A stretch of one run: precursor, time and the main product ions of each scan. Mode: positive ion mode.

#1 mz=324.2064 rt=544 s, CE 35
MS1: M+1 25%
strong (>30%): 268.1781 269.1803
weak (<5%): 212.1528 213.1621 284.0053 307.1423

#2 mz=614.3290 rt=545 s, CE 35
strong (>30%): 517.9811 551.8987 553.9690 559.2189 568.4876 589.8697 595.7103 599.9337
medium (5-30%): 521.5236 552.6401 596.4018

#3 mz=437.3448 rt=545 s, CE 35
strong (>30%): 392.1094
medium (5-30%): 273.2183 288.2631 390.9787 397.0377 414.9598 419.0957
weak (<5%): 150.1096 280.1667 289.3085 324.9356 338.9778 357.2122 363.1570 380.8812 395.2342 396.1507 411.0335

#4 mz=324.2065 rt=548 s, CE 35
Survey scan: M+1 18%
strong (>30%): 268.1600
weak (<5%): 212.1837

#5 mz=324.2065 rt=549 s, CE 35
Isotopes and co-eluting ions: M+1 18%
strong (>30%): 268.1694 269.1509
weak (<5%): 212.0480 213.1484 284.0777 288.8095 307.2399

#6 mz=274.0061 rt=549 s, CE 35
strong (>30%): 228.1469 233.0029 255.1340 256.1112
medium (5-30%): 91.0215 129.9749 143.1782 164.0127 192.0068 199.0714 202.1228 203.0168 215.0768 217.1121 232.1242 246.2461 250.9365
weak (<5%): 131.0040

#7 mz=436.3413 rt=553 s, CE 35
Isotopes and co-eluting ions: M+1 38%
strong (>30%): 391.0820
medium (5-30%): 390.4010
weak (<5%): 148.9334 193.1374 278.7659 364.3977 391.8114 395.0420 407.1205 418.3596 419.3283 422.4305 426.9560

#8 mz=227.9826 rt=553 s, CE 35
strong (>30%): 186.8508
weak (<5%): 182.2046 184.0547 200.0152 204.2424 207.2375 209.9953

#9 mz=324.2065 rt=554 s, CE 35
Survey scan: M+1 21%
strong (>30%): 268.1868 269.1583
weak (<5%): 212.0955 213.1075 284.0620 297.2735 307.0175 308.2740

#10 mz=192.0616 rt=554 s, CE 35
strong (>30%): 150.9784 163.9871 171.2129 173.8569
medium (5-30%): 119.0401 120.8319 145.8669 150.1005 155.0476 156.1256 176.8268 179.9395
weak (<5%): 103.1218 119.8324 121.9003 135.9322 149.1396 175.1654

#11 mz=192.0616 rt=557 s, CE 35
strong (>30%): 151.0299 156.1105
medium (5-30%): 118.9459 145.9960 149.9703 164.1089 171.0785 174.0910 176.9264
weak (<5%): 100.0444 108.0930 134.1341 135.1674 136.1826 140.9406 148.1420 157.0724 169.0938

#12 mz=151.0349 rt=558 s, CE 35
strong (>30%): 109.9053
medium (5-30%): 127.8419

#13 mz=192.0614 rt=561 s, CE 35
strong (>30%): 150.9193 164.1031 173.9098
medium (5-30%): 119.0992 146.1292 148.0126 168.9398 177.9269
weak (<5%): 82.8958 104.8914 118.1448 120.0285 127.9548 146.8245 157.1468 162.1639 176.8281 186.9736

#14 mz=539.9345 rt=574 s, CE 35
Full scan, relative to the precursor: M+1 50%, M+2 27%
strong (>30%): 493.0219 493.9678 512.0023
medium (5-30%): 425.0192 426.0873 510.8686
weak (<5%): 424.0253 426.9420 442.1475 442.9547 443.8536 495.0762 512.9833

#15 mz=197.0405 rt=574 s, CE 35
strong (>30%): 155.9301
medium (5-30%): 151.0551 153.0401 155.1113 168.8715 173.9147
weak (<5%): 126.9899 133.0889 153.9945 167.0694 172.8952 178.9892 181.1972 191.8637 194.1971

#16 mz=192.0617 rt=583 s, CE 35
strong (>30%): 148.0427 151.0496 164.0605 180.8235 189.8224
medium (5-30%): 149.8329 166.8994 172.8092 174.0143 185.9723

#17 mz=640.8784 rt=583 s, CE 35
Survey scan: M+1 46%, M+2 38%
strong (>30%): 526.0058 526.9378
medium (5-30%): 413.0786 524.9947
weak (<5%): 411.0311 412.0114

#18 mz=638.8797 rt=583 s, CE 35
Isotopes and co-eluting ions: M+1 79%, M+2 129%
strong (>30%): 524.9656
medium (5-30%): 411.0547

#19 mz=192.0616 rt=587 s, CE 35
strong (>30%): 93.9996 118.9810 144.8247 146.0197 148.0049 163.9211 168.8559 170.9718
medium (5-30%): 104.8654 150.8865 165.1157 174.0798 177.9279

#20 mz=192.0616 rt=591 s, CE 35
strong (>30%): 148.1097 151.0753 168.8867
medium (5-30%): 165.9219 172.1535 174.1019

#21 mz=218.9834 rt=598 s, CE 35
strong (>30%): 200.8838
weak (<5%): 173.0466

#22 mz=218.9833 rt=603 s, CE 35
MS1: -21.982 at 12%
strong (>30%): 200.8670

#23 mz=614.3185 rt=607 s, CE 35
strong (>30%): 567.8961
medium (5-30%): 568.9507 584.2297 585.0953 585.7040
weak (<5%): 386.0997 499.2123 500.0865 517.0005 539.9410 586.7249 587.6673

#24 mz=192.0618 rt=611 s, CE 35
strong (>30%): 151.0535 171.8101
medium (5-30%): 81.0424 84.0888 99.0129 99.8797 104.0404 108.9800 136.1423 147.8474 169.2172 173.8614 179.8073 189.7959
weak (<5%): 149.1323 163.8887

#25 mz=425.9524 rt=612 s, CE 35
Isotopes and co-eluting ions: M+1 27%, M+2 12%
strong (>30%): 384.0092 384.9579
medium (5-30%): 401.4225
weak (<5%): 310.9961 312.9910 382.9082 400.3211

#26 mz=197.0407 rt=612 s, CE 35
strong (>30%): 155.9674
medium (5-30%): 151.0969 153.0425 154.8168 168.9731 174.0342 179.2162
weak (<5%): 141.0756 167.1840 170.9424 177.1401 183.2084 192.0535

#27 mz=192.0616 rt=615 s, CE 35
strong (>30%): 147.9314 151.0213 164.0260 169.1913 171.1069 188.7757
medium (5-30%): 84.0753 110.0795 121.1318 123.9493 142.8223 173.9791 176.9945 179.8670 180.9122 184.9098

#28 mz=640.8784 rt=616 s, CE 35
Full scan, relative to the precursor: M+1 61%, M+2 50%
strong (>30%): 525.9853 526.9442
medium (5-30%): 412.0027 413.1176 524.9925
weak (<5%): 411.0099 567.0672

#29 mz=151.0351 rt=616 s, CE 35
strong (>30%): 109.9070
medium (5-30%): 127.9083

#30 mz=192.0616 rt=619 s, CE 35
strong (>30%): 151.0265 156.1006 164.0106 173.8870
medium (5-30%): 135.9514 145.9743 148.0061 150.1006 176.9165 180.0144
weak (<5%): 86.0602 119.0728 159.9669 166.8815 172.0153

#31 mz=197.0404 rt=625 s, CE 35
strong (>30%): 150.9347
medium (5-30%): 139.0944 155.0129 155.9223 169.0903 175.9762 179.1088 184.9379
weak (<5%): 104.9359 111.0361 123.0330 138.1107 153.1411 161.0790 173.0673 174.1102 184.2053 193.9633

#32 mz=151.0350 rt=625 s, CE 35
strong (>30%): 109.9228
medium (5-30%): 127.9396

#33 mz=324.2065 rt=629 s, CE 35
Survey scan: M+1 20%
strong (>30%): 268.2016
weak (<5%): 212.0690 283.0693

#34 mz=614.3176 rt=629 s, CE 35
strong (>30%): 546.1859 550.8050 568.1258 577.0464 581.9796 588.4008 591.8289 593.2130 598.5176 601.9619 604.4484 605.6192
medium (5-30%): 499.3071 554.4882 562.2940 570.0119 586.0258 599.4554

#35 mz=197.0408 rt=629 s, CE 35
strong (>30%): 150.9561 155.9944
medium (5-30%): 105.0073 139.0595 141.0300 153.0762 169.1060 176.1430 177.9881 179.0117 184.7860
weak (<5%): 85.0280 111.0685 119.0280 135.0630 137.1302 176.9965 180.2118

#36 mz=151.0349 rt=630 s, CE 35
strong (>30%): 109.9163
medium (5-30%): 127.9124

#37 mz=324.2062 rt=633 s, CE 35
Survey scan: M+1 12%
strong (>30%): 268.1857
weak (<5%): 212.0975

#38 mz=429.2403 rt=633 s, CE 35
strong (>30%): 316.1955 382.9916 392.7493 401.1718 406.0762 411.2724 419.9023 420.8804
medium (5-30%): 269.2178 283.2300 333.2897 340.9953 357.3788 377.2831 384.8639 388.3886 397.8337 416.0568

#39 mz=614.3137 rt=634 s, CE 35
strong (>30%): 503.9700 541.2521 553.7249 568.1066 583.7370 591.6435 596.9956 600.2745
medium (5-30%): 399.4738 529.7162 551.7996 555.2609 569.6613 571.7981 573.1494 585.4144 586.4331 604.5453

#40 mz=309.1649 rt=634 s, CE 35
strong (>30%): 273.1827 291.1988
medium (5-30%): 225.1282
weak (<5%): 127.9133 147.1334 255.1048

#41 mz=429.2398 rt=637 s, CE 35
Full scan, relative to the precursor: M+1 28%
strong (>30%): 214.7738 329.1442 345.0347 360.8808 383.2817 411.0603
medium (5-30%): 269.8332 276.9454 282.8541 293.0000 330.0571 331.1987 341.1700 346.0187 346.9315 357.3382 361.8405 387.3940

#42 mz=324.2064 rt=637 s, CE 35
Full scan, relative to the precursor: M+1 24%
strong (>30%): 268.1850 269.1601
weak (<5%): 178.8940 212.0786 213.0905 240.9980 278.9544 284.0066 301.8448 307.1234 308.2755

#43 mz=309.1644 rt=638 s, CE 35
strong (>30%): 291.2552
medium (5-30%): 225.1685 273.2215
weak (<5%): 128.0023 129.8632 146.9931 162.8442 213.2253 223.0804 240.9470 255.1667 262.9359 264.9177 280.8578

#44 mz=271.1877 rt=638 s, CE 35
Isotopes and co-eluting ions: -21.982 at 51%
strong (>30%): 203.0327 229.1627 229.8305 253.0210 254.0414
medium (5-30%): 122.8970 153.0806 157.1648 171.0488 189.0170 199.1214 211.2641 214.9431 225.1277 234.9350 241.0383 243.3017 247.9466

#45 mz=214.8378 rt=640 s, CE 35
strong (>30%): 196.9528 198.0534
medium (5-30%): 157.9959 173.9095 186.8671
weak (<5%): 102.0391 115.0500 115.8912 125.0426 156.0769 159.1061 170.0224 170.8054 180.0304 183.1571 191.7882

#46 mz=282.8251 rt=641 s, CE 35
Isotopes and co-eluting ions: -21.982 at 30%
strong (>30%): 214.8516
weak (<5%): 176.9240

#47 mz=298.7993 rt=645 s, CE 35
strong (>30%): 214.7972
weak (<5%): 176.8759

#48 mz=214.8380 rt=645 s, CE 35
strong (>30%): 134.9657 145.9220 191.0322 197.0689 197.9720
medium (5-30%): 112.9567 124.9016 133.0804 147.0524 158.0461

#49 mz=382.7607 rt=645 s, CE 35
strong (>30%): 298.8046
weak (<5%): 214.8900 336.8560

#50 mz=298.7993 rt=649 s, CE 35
strong (>30%): 214.8006

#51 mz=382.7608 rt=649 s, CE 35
strong (>30%): 298.8129
weak (<5%): 214.9180 336.9247

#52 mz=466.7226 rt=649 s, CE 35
strong (>30%): 382.7552
weak (<5%): 298.8681

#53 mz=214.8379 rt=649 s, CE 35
strong (>30%): 123.1380 157.8023 196.1707 198.1419
medium (5-30%): 68.8824

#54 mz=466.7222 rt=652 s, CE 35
strong (>30%): 382.7570

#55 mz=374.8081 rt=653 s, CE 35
strong (>30%): 214.8058
medium (5-30%): 198.8130
weak (<5%): 216.8791

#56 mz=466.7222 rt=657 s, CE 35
strong (>30%): 382.7507
weak (<5%): 298.7863

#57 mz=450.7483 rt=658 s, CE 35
strong (>30%): 366.8070
medium (5-30%): 382.7930
weak (<5%): 298.8935

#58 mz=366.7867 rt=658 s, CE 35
strong (>30%): 282.7836 298.8092
medium (5-30%): 214.7790

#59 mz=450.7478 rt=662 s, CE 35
strong (>30%): 366.8297
medium (5-30%): 382.7499
weak (<5%): 298.9114

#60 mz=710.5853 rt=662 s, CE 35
strong (>30%): 534.7952 626.5912
medium (5-30%): 214.8928 374.9703 531.0318 542.6294 550.8609
weak (<5%): 536.8232 540.7280 551.6519 552.7685 590.8859 668.1540 678.7697 692.7106

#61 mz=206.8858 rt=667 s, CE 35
strong (>30%): 122.9247

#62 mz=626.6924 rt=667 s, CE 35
strong (>30%): 542.0560 542.7934
medium (5-30%): 458.4969 540.3438 580.8026
weak (<5%): 290.8839 459.2549 460.9582 494.9657 503.0496 506.6805 518.6624 520.5615 565.7898 566.5972

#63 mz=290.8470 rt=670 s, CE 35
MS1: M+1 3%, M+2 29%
strong (>30%): 206.8328
weak (<5%): 122.9572

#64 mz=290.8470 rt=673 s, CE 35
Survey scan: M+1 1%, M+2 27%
strong (>30%): 206.8137
weak (<5%): 122.8924

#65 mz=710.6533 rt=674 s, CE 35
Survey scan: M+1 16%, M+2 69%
strong (>30%): 542.5789 625.9853 626.7714
medium (5-30%): 290.9001 458.4360 604.4885 664.5170
weak (<5%): 374.6665 529.9900 540.0103 543.3157 544.8082 550.8303 574.6420 589.1949 590.7085 623.7004 646.6802

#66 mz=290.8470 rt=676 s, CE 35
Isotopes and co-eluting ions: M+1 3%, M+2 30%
strong (>30%): 206.8528
weak (<5%): 122.9253

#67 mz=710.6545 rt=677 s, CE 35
strong (>30%): 542.5862 626.5963
medium (5-30%): 458.7046 604.5240 625.8264
weak (<5%): 290.9450 479.1559 549.0359 559.0635 580.8177 589.9056 623.9335 624.7790 664.1948 664.8257 668.8058 687.6586 692.6215

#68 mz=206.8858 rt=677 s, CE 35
strong (>30%): 122.8428

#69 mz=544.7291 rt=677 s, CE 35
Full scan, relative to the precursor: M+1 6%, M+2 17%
strong (>30%): 460.5167
medium (5-30%): 290.7679 292.7789

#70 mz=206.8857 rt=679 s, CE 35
strong (>30%): 122.8239

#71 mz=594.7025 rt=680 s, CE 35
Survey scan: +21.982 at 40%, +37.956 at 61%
strong (>30%): 510.7256
medium (5-30%): 415.0663 508.7757 551.7256 552.6878 571.9202
weak (<5%): 291.0034 426.8102 431.0083 432.8538 523.0112 548.7354 571.2167 576.1524 577.3326 583.9470 585.9705

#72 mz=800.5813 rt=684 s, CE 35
strong (>30%): 716.5388
medium (5-30%): 630.6363 632.7210 664.7691 682.5771 714.5240 717.1754 744.7944 754.5681 756.8300 757.7649 758.6209 777.7402 782.7563
weak (<5%): 250.8570 777.0759 791.8867 792.6255

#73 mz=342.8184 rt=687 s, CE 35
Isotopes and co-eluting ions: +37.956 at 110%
strong (>30%): 206.9229 257.7988 258.9484 297.0190 324.1437
medium (5-30%): 198.8724 212.9306 214.8513 325.0581
weak (<5%): 122.9854 203.2317 280.8551 283.0757 290.0934 290.7759 296.1907 312.3552 313.0392

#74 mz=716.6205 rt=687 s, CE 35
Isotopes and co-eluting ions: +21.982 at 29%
strong (>30%): 632.7645 670.4604 698.7436
medium (5-30%): 674.3351 688.9072 693.3454 698.0289
weak (<5%): 464.4659 529.3076 542.7839 546.8251 580.7447 632.0726 656.7648 680.5704 694.3138 707.5752 708.7374

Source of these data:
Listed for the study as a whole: Petroselinum crispum, blank sample
Acquired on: LTQ-FT (Thermo Fisher Scientific)
Run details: tissue: root; organism: Petroselinum crispum; treatment: cultivation shelf grown, 34S labeled; cultivar: Paramount
Data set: LC-MS analysis of parsley
Repository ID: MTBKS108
